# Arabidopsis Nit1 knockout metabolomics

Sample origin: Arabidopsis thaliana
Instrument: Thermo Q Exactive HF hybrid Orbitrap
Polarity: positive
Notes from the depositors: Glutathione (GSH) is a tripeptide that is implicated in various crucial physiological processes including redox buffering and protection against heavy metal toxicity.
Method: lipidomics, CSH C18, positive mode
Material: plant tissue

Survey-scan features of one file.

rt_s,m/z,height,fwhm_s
298,190.3917,4.9e5,4
299,304.2083,1.7e6,3
300,593.5150,3.0e6,3
300,311.2587,2.3e6,4
300,233.6575,2.0e6,4
300,233.6647,1.3e6,3
300,263.2373,1.5e6,3
300,233.9087,1.0e6,3
300,233.9150,6.4e5,3
301,573.4882,5.2e6,5
301,339.2899,3.3e6,2
301,309.2428,2.6e6,3
301,691.5114,2.5e6,7
301,887.4955,1.9e6,2
301,782.5686,1.7e6,2
301,719.5956,1.6e6,4
301,757.5596,8.8e5,4
301,728.5240,4.6e6,3
301,939.5142,1.4e6,2
301,753.5525,1.3e6,3
301,383.3681,1.3e6,2
302,924.5196,1.7e6,2
302,610.5780,1.1e6,2
302,196.3937,5.5e6,4
302,335.2585,5.1e6,4
302,196.3995,3.6e6,4
302,536.1661,2.9e6,3
302,192.6412,2.1e6,4
302,192.6467,1.3e6,5
302,192.8923,1.1e6,5
302,814.5604,9.6e5,2
302,790.6572,9.1e5,2
302,784.9946,8.2e5,5
302,608.5258,7.9e5,2
302,192.8975,6.7e5,2
302,160.0231,6.9e5,3
303,784.1954,8.9e5,3
303,720.5559,4.9e5,2
303,336.2622,9.9e5,4
303,795.5778,6.5e5,3
304,236.0742,1.0e6,6
304,444.4206,8.1e5,2
304,960.6628,4.8e6,4
304,909.5393,2.4e6,4
304,199.1449,1.5e6,5
304,754.5387,1.4e6,4
304,350.2547,7.8e5,5
304,281.1654,5.9e5,5
304,599.5043,2.9e6,5
304,792.5759,2.1e6,3
304,779.5696,1.1e6,3
304,300.1449,9.8e5,5
304,199.1508,9.0e5,5
304,199.3958,6.9e5,4
304,840.6125,6.2e5,2
305,925.5329,3.2e6,3
305,214.1015,1.0e6,5
305,615.2457,9.8e5,2
305,760.2022,5.3e5,4
305,824.6264,4.4e6,3
305,324.2174,2.8e6,5
305,603.5355,2.2e6,3
305,905.5069,1.6e6,3
305,903.5647,1.5e6,3
306,236.1680,1.4e6,5
306,965.6191,1.3e6,3
306,366.2644,1.0e6,5
306,823.6056,9.9e5,3
306,939.6028,9.0e5,3
306,301.1414,7.7e5,2
306,206.0897,7.6e5,5
306,436.3429,7.4e5,2
306,817.5230,1.3e6,3
306,509.5049,9.3e5,3
306,586.4392,8.1e5,3
306,636.5939,7.3e5,3
306,156.1134,7.3e5,5
306,766.5362,5.6e5,2
307,738.5052,3.5e6,5
307,925.2713,1.1e6,3
307,924.2706,1.1e6,3
308,202.6469,8.5e5,3
308,700.2358,7.1e5,2
308,179.3833,2.5e6,3
308,716.1751,8.5e5,3
308,716.8560,6.6e5,3
308,817.6429,5.9e5,2
309,732.5535,5.1e6,3
309,179.3782,4.1e6,3
309,554.5156,3.3e6,3
309,717.4674,2.0e6,3
309,803.6294,1.2e6,3
309,716.8765,1.0e6,3
309,179.6290,9.2e5,3
309,304.2079,8.8e5,1
309,721.8233,8.4e5,2
309,179.6338,6.3e5,3
309,922.6441,1.1e6,2
309,826.5967,9.8e5,6
310,196.1488,4.0e6,3
310,923.5177,3.4e6,4
310,196.3938,3.0e6,3
310,196.3996,2.0e6,3
310,184.0736,1.0e6,3
310,413.8021,8.0e5,3
310,304.2161,6.6e5,3
311,840.5876,5.0e6,3
311,806.5683,2.8e6,3
311,620.5341,2.5e6,3
311,335.2585,1.1e6,3
311,895.5225,1.1e6,4
311,784.1925,5.7e5,2
311,159.0306,1.0e6,11
311,547.4001,8.8e5,3
311,160.0231,5.6e5,7
312,219.0478,7.6e5,17
312,619.5306,5.3e6,3
312,556.5308,3.0e6,2
312,963.6727,2.2e6,3
312,756.5548,2.1e6,3
312,643.5310,1.3e6,3
312,341.3054,1.3e6,3
312,601.5194,1.2e6,2
312,894.6231,9.0e5,2
312,185.6314,8.0e5,3
312,765.6184,7.1e5,3
312,765.5277,6.8e5,2
312,842.5921,6.4e5,2
312,240.1615,5.8e5,3
312,436.3427,5.5e5,3
312,185.6365,5.4e5,3
312,688.4924,5.3e5,3
312,780.5541,5.1e5,1
312,800.6554,5.0e5,2
312,868.6446,4.9e5,3
312,827.5645,2.3e6,2
312,801.5497,9.0e5,3
312,585.4312,8.0e5,3
312,580.4943,6.4e5,3
312,987.6831,6.3e5,3
312,892.6511,5.9e5,3
312,478.3898,5.2e5,2
312,393.2801,5.1e5,3
313,214.0994,1.1e6,5
313,991.6344,5.2e5,3
313,778.5967,5.1e5,2
314,886.5571,4.0e6,8
314,749.5342,3.9e6,5
314,226.8767,3.1e6,5
314,227.1272,2.2e6,5
314,226.8839,1.8e6,5
314,227.1344,1.4e6,5
314,480.5508,1.3e6,4
314,986.6794,1.3e6,4
314,551.4259,8.4e5,4
314,740.5679,5.1e5,3
315,214.1015,1.1e6,13
315,578.5234,5.2e6,5
315,836.6378,1.4e6,3
315,908.6322,1.1e6,6
315,794.5932,6.4e5,3
316,906.5161,5.2e6,3
316,994.6292,1.5e6,5
316,1008.6461,5.8e5,4
318,771.5169,2.9e6,3
318,826.5956,1.0e6,5
318,569.4359,6.0e5,8
318,953.6162,5.0e6,3
318,948.6625,3.2e6,3
318,812.6176,2.5e6,3
318,690.5084,2.2e6,5
318,484.4520,1.9e6,3
318,921.5045,1.8e6,3
318,814.5596,1.4e6,4
318,485.4554,9.9e5,3
318,575.5046,8.6e5,3
318,800.6558,7.9e5,8
318,792.5632,7.6e5,7
318,193.1430,5.9e5,3
318,747.6096,5.7e5,3
318,673.4813,5.4e5,2
318,976.5156,5.3e5,2
318,695.4645,5.3e5,3
318,603.5353,5.2e5,3
318,580.4942,2.9e6,3
318,704.5235,2.6e6,2
318,794.5671,1.0e6,2
318,888.5052,7.9e5,3
319,756.5544,4.5e6,4
319,758.5702,4.0e6,4
319,887.5672,2.8e6,3
319,746.5769,2.6e6,4
319,680.5992,2.4e6,5
319,236.1679,1.9e6,15
319,185.6314,1.9e6,2
319,888.6331,1.6e6,2
319,813.6219,1.4e6,3
319,185.6367,1.2e6,2
319,997.5918,1.1e6,6
319,765.6182,1.1e6,5
319,601.5188,1.1e6,2
319,714.5079,9.7e5,4
319,769.4901,9.6e5,6
319,185.8822,8.4e5,2
319,187.0619,8.2e5,10
319,585.4513,8.0e5,2
319,583.4157,7.3e5,6
319,281.1655,6.9e5,16
319,209.0811,6.6e5,8
319,191.0705,6.3e5,3
319,852.6112,5.7e5,3
319,692.5220,5.5e5,5
319,185.8874,5.3e5,2
320,751.5338,3.2e6,4
320,611.4652,1.1e6,4
320,436.3427,1.1e6,7
320,745.5930,9.6e5,10
320,902.6486,5.5e5,2
320,613.5624,5.2e5,2
320,911.4898,4.9e5,2
320,786.5053,7.2e5,3
320,820.5841,7.0e5,4
320,933.5749,6.6e5,4
320,688.4922,5.7e5,5
320,605.5158,5.7e5,3
320,786.6013,4.0e6,3
320,866.5883,7.3e5,4
320,605.5508,6.8e5,3
321,324.2174,3.7e6,10
321,445.3683,2.2e6,4
321,366.2644,1.3e6,10
321,406.7942,1.1e6,4
321,812.5808,9.6e5,4
321,478.3899,6.3e5,8
321,187.0578,5.7e5,8
322,301.1413,1.9e6,7
322,214.1021,9.7e5,4
322,160.0230,5.7e5,17
322,413.2669,5.1e5,7
323,484.4522,2.2e6,3
323,214.0803,1.0e6,5
323,551.5044,1.3e6,4
323,692.6369,6.8e5,5
323,200.0741,6.2e5,17
323,188.0550,5.5e5,9
324,611.5561,4.0e6,7
324,815.5658,2.2e6,5
324,567.4206,1.2e6,3
324,156.1134,8.6e5,16
324,740.5490,8.2e5,3
324,669.5595,7.7e5,3
324,522.5981,4.9e6,3
324,659.5365,9.9e5,2
324,664.6030,8.2e5,3
324,660.5581,5.4e6,3
324,810.6095,2.1e6,4
324,629.5668,2.0e6,3
324,653.4550,8.7e5,2
324,335.2584,5.1e5,3
325,788.6264,3.7e6,3
325,615.4994,3.3e6,3
325,538.5202,9.6e5,3
325,158.1285,8.4e5,3
325,597.4887,7.9e5,3
325,626.5730,6.6e5,4
325,158.1326,5.5e5,3
325,931.5599,1.3e6,3
326,771.5811,8.1e5,4
326,761.5244,1.4e6,3
327,577.5201,5.4e6,2
327,190.3937,4.1e6,4
327,190.3993,2.8e6,4
327,193.1450,2.6e6,3
327,193.1507,1.6e6,3
327,755.5678,1.6e6,3
327,184.0737,1.6e6,3
327,263.2374,1.4e6,2
327,773.5320,1.4e6,5
327,193.3959,1.3e6,2
327,814.6414,1.3e6,7
327,610.5416,1.3e6,2
327,190.6445,9.9e5,4
327,234.1616,7.3e5,2
327,125.0000,6.8e5,2
327,489.3952,6.3e5,3
328,757.5581,1.0e6,5
328,193.4014,8.6e5,2
328,508.5461,7.8e5,2
328,760.9722,6.7e5,4
329,756.5540,2.0e6,5
329,214.0999,9.7e5,10
329,793.5233,8.5e5,4
329,233.1124,5.3e5,8
330,512.4836,1.4e6,4
330,200.0741,5.6e5,8
330,808.5842,4.5e6,3
330,301.1412,1.3e6,6
330,196.6527,1.0e6,3
330,790.6149,8.4e5,2
330,436.3427,7.3e5,6
330,854.5916,7.1e5,3
331,131.1626,1.5e6,33
331,556.5310,4.1e6,3
331,325.2209,5.9e5,6
331,619.5305,1.8e6,3
331,929.5045,1.4e6,4
331,601.5192,1.3e6,3
331,826.6415,1.0e6,3
331,692.5234,6.8e5,4
331,478.3900,5.6e5,6
331,887.5644,5.5e5,5
331,226.8767,5.4e5,4
332,214.0805,1.2e6,3
332,594.5103,1.1e6,4
332,214.1019,1.3e6,11
332,214.1057,5.2e5,5
332,772.7189,5.1e5,3
333,552.4332,2.7e6,5
333,810.6264,6.7e5,2
333,840.6560,6.5e5,5
333,658.5409,4.9e5,3
334,553.4386,1.7e6,5
334,569.4359,5.2e5,5
335,809.0853,1.7e6,3
335,786.2107,6.8e5,3
335,196.8976,4.7e6,3
335,797.5919,3.0e6,3
335,196.9035,2.9e6,3
335,964.6848,1.9e6,3
335,184.0736,1.4e6,2
335,824.5545,1.1e6,1
335,341.3055,9.7e5,3
335,680.5998,7.6e5,5
335,1190.8908,7.4e5,2
335,780.5575,6.3e5,4
335,799.0957,5.6e5,2
335,830.6379,5.6e5,3
336,603.5357,5.3e5,3
337,638.6091,2.8e6,3
337,787.0107,5.8e5,4
337,902.6492,2.8e6,3
337,740.5202,1.5e6,3
337,824.6261,1.2e6,3
337,732.5561,8.3e5,2
337,304.2104,7.2e5,4
337,965.6883,5.4e5,3
338,834.2206,9.7e5,3
339,834.6001,2.2e6,4
339,998.2902,1.0e6,2
339,610.1850,1.0e6,3
339,838.5587,6.8e5,8
339,819.5399,5.7e5,4
339,668.6200,5.3e5,2
339,868.6445,5.2e5,4
339,800.6568,2.9e6,5
339,611.5563,1.9e6,5
339,619.5305,1.4e6,4
339,826.6404,9.0e5,4
339,582.5100,5.7e5,3
340,664.6020,6.9e5,5
340,805.6122,6.2e5,4
340,414.3736,1.3e6,4
340,214.1021,1.2e6,27
340,214.0743,6.2e5,8
340,692.6364,6.0e5,5
341,669.5598,6.1e5,5
341,279.1529,5.6e5,3
342,629.5670,1.5e6,4
342,929.6183,9.3e5,3
342,552.4322,5.6e5,6
342,664.6277,5.0e5,3
342,301.1414,2.7e6,8
342,413.2668,6.9e5,7
342,924.6610,5.2e5,3
342,325.2210,7.4e5,15
343,905.5804,3.4e6,4
343,829.5817,3.3e6,4
343,913.5105,2.2e6,3
343,824.6260,2.2e6,4
343,890.5202,1.0e6,4
343,978.6335,5.0e5,4
343,214.0804,1.5e6,13
343,774.2549,9.0e5,4
344,141.0006,4.3e6,69
344,131.1626,1.5e6,8
344,216.0950,9.9e5,42
344,775.2554,7.4e5,4
344,258.0980,5.4e5,31
345,789.6167,3.3e6,4
345,812.6927,3.0e6,4
345,887.5660,1.2e6,7
345,869.5594,1.1e6,5
345,788.5190,9.9e5,5
345,766.6544,8.2e5,5
345,772.5833,7.1e5,6
345,838.6334,5.1e5,7
345,767.6311,1.4e6,3
345,151.0756,1.1e6,4
345,815.6368,9.9e5,4
345,811.6734,7.1e5,3
